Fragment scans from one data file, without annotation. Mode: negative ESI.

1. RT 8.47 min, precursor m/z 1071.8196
moz=671.4661, abundance=100
moz=391.2253, abundance=13
moz=279.2330, abundance=11
moz=255.2330, abundance=32
moz=152.9958, abundance=14
moz=78.9590, abundance=10

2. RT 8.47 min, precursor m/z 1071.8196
moz=671.4638, abundance=100

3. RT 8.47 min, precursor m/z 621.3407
moz=621.3407, abundance=100

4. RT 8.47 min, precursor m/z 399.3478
moz=399.3480, abundance=100
moz=72.9929, abundance=12

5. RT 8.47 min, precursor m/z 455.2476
moz=455.2517, abundance=13
moz=115.9209, abundance=100

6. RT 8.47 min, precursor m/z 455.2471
moz=437.2734, abundance=5
moz=115.9208, abundance=100
moz=99.9258, abundance=14

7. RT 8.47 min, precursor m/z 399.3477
moz=399.3478, abundance=100

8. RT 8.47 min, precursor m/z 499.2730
moz=499.2713, abundance=10
moz=455.2838, abundance=4
moz=116.9287, abundance=2
moz=115.9208, abundance=100

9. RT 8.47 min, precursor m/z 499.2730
moz=499.2676, abundance=11
moz=455.2837, abundance=5
moz=116.9287, abundance=3
moz=115.9207, abundance=100

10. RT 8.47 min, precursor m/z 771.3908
moz=771.3904, abundance=100

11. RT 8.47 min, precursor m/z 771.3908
moz=771.3904, abundance=74
moz=457.1089, abundance=3
moz=196.8948, abundance=100
moz=180.9000, abundance=5
moz=179.8922, abundance=3
moz=178.8843, abundance=13
moz=79.9573, abundance=2
moz=78.9589, abundance=5

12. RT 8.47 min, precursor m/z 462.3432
moz=399.3475, abundance=100
moz=61.9881, abundance=95

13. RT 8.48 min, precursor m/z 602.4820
moz=602.4816, abundance=100

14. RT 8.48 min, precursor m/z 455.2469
moz=455.2469, abundance=100

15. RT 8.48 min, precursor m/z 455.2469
moz=455.2476, abundance=8
moz=437.2731, abundance=11
moz=116.9285, abundance=4
moz=115.9206, abundance=100
moz=99.9258, abundance=8

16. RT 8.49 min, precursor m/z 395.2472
moz=395.2473, abundance=100

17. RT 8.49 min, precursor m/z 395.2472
moz=395.2477, abundance=100
moz=96.9601, abundance=14

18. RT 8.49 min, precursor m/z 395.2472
moz=395.2479, abundance=100
moz=96.9601, abundance=12

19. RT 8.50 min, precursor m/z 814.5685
moz=814.5685, abundance=100

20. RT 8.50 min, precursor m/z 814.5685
moz=768.5638, abundance=100
moz=89.0243, abundance=13

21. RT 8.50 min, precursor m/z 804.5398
moz=804.5394, abundance=100

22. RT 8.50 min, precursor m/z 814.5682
moz=768.5630, abundance=100
moz=78.9590, abundance=49

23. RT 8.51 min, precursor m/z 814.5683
moz=768.5638, abundance=100
moz=89.0243, abundance=14

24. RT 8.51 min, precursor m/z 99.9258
moz=99.9259, abundance=100

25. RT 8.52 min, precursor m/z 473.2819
moz=473.2820, abundance=100

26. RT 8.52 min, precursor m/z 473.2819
moz=473.2826, abundance=100
moz=267.1158, abundance=34

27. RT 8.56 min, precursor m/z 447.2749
moz=447.2750, abundance=100

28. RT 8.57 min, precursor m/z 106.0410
moz=106.0411, abundance=100

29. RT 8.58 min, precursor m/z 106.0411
moz=106.0411, abundance=100
moz=65.0142, abundance=12

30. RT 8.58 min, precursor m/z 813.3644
moz=351.1235, abundance=10
moz=349.1083, abundance=9
moz=333.1131, abundance=10
moz=325.1081, abundance=100
moz=324.1005, abundance=20

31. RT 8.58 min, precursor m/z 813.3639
moz=813.3683, abundance=32
moz=744.2936, abundance=27
moz=325.1081, abundance=100
moz=324.1003, abundance=18

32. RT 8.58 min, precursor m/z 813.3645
moz=813.3646, abundance=100

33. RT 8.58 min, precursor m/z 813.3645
moz=813.3632, abundance=20
moz=744.2944, abundance=26
moz=351.1237, abundance=10
moz=349.1077, abundance=8
moz=333.1134, abundance=7
moz=325.1080, abundance=100
moz=324.1001, abundance=21

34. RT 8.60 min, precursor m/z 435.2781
moz=413.3634, abundance=18
moz=399.3477, abundance=18
moz=144.9233, abundance=22
moz=134.8946, abundance=20
moz=117.9285, abundance=7
moz=116.9284, abundance=64
moz=116.9210, abundance=12
moz=115.9207, abundance=100
moz=100.9335, abundance=17
moz=99.9257, abundance=27

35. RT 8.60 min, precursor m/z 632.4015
moz=632.4016, abundance=100

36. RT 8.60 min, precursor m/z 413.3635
moz=413.3638, abundance=100
moz=72.9929, abundance=26

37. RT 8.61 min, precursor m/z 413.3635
moz=413.3640, abundance=100
moz=72.9929, abundance=13

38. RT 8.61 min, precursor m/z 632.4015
moz=632.4016, abundance=100
moz=253.2534, abundance=4
moz=101.0242, abundance=4
moz=89.0242, abundance=5
moz=71.0135, abundance=5
moz=59.0135, abundance=5

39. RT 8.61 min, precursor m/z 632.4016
moz=632.4013, abundance=100
moz=71.0136, abundance=13

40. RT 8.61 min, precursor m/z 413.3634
moz=413.3640, abundance=100
moz=72.9929, abundance=13

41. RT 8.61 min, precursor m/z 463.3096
moz=414.3668, abundance=28
moz=413.3635, abundance=100
moz=144.9233, abundance=20
moz=117.9285, abundance=6
moz=116.9284, abundance=57
moz=116.9210, abundance=11
moz=115.9207, abundance=97
moz=113.9262, abundance=5
moz=100.9335, abundance=13
moz=99.9257, abundance=24

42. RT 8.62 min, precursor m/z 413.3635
moz=413.3638, abundance=100
moz=72.9930, abundance=25

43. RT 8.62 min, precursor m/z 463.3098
moz=179.0385, abundance=100
moz=79.9572, abundance=85

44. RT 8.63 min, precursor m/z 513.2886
moz=513.2884, abundance=100
moz=511.2930, abundance=6

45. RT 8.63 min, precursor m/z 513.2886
moz=513.2878, abundance=13
moz=469.2989, abundance=5
moz=115.9207, abundance=100

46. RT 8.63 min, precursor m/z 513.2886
moz=513.2885, abundance=29
moz=115.9207, abundance=100

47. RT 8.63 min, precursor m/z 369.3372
moz=369.3374, abundance=100
moz=323.3319, abundance=28

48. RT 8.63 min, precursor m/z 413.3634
moz=413.3648, abundance=100
moz=72.9929, abundance=11

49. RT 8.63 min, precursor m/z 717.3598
moz=717.3566, abundance=100
moz=681.3822, abundance=83
moz=645.4061, abundance=47
moz=609.4284, abundance=10

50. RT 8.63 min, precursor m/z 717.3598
moz=717.3555, abundance=100
moz=681.3822, abundance=94
moz=645.4062, abundance=43
moz=609.4305, abundance=11

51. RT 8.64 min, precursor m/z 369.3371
moz=369.3374, abundance=100
moz=323.3320, abundance=30

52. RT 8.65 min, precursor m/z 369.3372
moz=369.3376, abundance=100
moz=323.3321, abundance=31

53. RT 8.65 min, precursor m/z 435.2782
moz=435.2788, abundance=46
moz=96.9601, abundance=100

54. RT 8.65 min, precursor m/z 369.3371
moz=369.3375, abundance=100
moz=323.3320, abundance=28

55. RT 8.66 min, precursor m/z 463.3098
moz=207.0698, abundance=28
moz=179.0384, abundance=100

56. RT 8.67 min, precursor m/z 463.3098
moz=179.0385, abundance=100
moz=79.9573, abundance=84

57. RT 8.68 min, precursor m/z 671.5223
moz=671.5220, abundance=100
moz=670.5265, abundance=28

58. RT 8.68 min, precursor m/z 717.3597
moz=717.3578, abundance=100
moz=681.3820, abundance=90
moz=645.4056, abundance=38

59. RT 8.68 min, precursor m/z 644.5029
moz=644.5038, abundance=100
moz=608.5260, abundance=15

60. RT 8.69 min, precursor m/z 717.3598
moz=717.3598, abundance=100

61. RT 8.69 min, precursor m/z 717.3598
moz=717.3555, abundance=100
moz=681.3821, abundance=86
moz=645.4055, abundance=40
moz=609.4288, abundance=11

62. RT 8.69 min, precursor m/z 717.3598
moz=717.3535, abundance=100
moz=681.3817, abundance=92
moz=645.4056, abundance=54
moz=609.4282, abundance=11

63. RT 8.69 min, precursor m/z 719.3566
moz=719.3542, abundance=87
moz=683.3802, abundance=100
moz=681.3829, abundance=30
moz=647.4033, abundance=35
moz=645.4059, abundance=33

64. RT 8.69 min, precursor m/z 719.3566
moz=719.3511, abundance=98
moz=683.3804, abundance=100
moz=647.4042, abundance=44

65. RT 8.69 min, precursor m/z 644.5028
moz=644.5041, abundance=100
moz=608.5266, abundance=15

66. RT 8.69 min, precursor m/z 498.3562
moz=498.3562, abundance=63
moz=439.3790, abundance=100

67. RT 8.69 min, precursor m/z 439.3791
moz=439.3791, abundance=100

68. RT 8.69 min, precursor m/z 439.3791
moz=439.3793, abundance=100
moz=72.9930, abundance=13

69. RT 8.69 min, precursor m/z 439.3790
moz=439.3793, abundance=100
moz=72.9929, abundance=24

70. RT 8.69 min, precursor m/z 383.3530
moz=383.3532, abundance=100
moz=59.0135, abundance=62

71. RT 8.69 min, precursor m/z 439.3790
moz=439.3794, abundance=100
moz=72.9929, abundance=25

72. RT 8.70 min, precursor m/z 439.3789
moz=439.3795, abundance=100
moz=72.9929, abundance=12

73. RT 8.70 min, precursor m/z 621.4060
moz=585.4296, abundance=100
moz=255.2331, abundance=57

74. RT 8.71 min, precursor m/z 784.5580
moz=414.3668, abundance=21
moz=413.3635, abundance=73
moz=399.3477, abundance=18
moz=395.3528, abundance=19
moz=144.9233, abundance=22
moz=134.8945, abundance=17
moz=116.9283, abundance=57
moz=115.9206, abundance=100
moz=100.9335, abundance=16
moz=99.9257, abundance=27

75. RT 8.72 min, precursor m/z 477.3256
moz=477.3254, abundance=100

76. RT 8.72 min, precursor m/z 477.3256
moz=221.0854, abundance=100

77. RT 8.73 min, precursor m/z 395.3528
moz=395.3530, abundance=100
moz=349.3475, abundance=27

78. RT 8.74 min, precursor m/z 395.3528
moz=395.3532, abundance=100
moz=349.3477, abundance=28

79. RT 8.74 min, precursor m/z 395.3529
moz=395.3534, abundance=100
moz=349.3477, abundance=28

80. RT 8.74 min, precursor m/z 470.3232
moz=470.3232, abundance=100

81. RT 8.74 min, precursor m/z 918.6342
moz=918.6343, abundance=100

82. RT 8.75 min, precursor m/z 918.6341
moz=918.6356, abundance=100
moz=470.3238, abundance=90
moz=342.2036, abundance=12
moz=328.1880, abundance=6
moz=242.1878, abundance=7
moz=130.0875, abundance=20

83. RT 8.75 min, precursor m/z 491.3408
moz=491.3409, abundance=100

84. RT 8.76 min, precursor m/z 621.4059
moz=585.4291, abundance=100

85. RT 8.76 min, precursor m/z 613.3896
moz=613.3898, abundance=100

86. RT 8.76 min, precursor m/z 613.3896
moz=613.3900, abundance=100

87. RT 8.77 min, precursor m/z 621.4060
moz=621.4061, abundance=100

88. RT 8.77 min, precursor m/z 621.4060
moz=621.4044, abundance=100
moz=585.4289, abundance=96

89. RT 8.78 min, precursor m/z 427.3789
moz=427.3795, abundance=100
moz=72.9929, abundance=24

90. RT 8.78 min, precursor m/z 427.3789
moz=427.3795, abundance=100
moz=72.9929, abundance=14

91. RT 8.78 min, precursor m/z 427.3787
moz=427.3792, abundance=100
moz=72.9930, abundance=14

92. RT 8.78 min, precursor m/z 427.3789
moz=427.3790, abundance=100

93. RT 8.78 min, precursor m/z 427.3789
moz=427.3792, abundance=100
moz=72.9929, abundance=26

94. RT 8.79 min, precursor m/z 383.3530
moz=383.3531, abundance=100

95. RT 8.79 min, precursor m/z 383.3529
moz=383.3534, abundance=100
moz=337.3478, abundance=27

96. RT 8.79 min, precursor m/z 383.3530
moz=383.3533, abundance=100
moz=337.3477, abundance=28

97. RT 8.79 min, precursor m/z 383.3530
moz=383.3536, abundance=100
moz=337.3481, abundance=32

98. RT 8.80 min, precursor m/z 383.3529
moz=383.3531, abundance=100
moz=337.3478, abundance=26

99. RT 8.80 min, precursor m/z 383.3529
moz=383.3531, abundance=100
moz=337.3476, abundance=25

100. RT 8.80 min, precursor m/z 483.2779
moz=483.2780, abundance=100
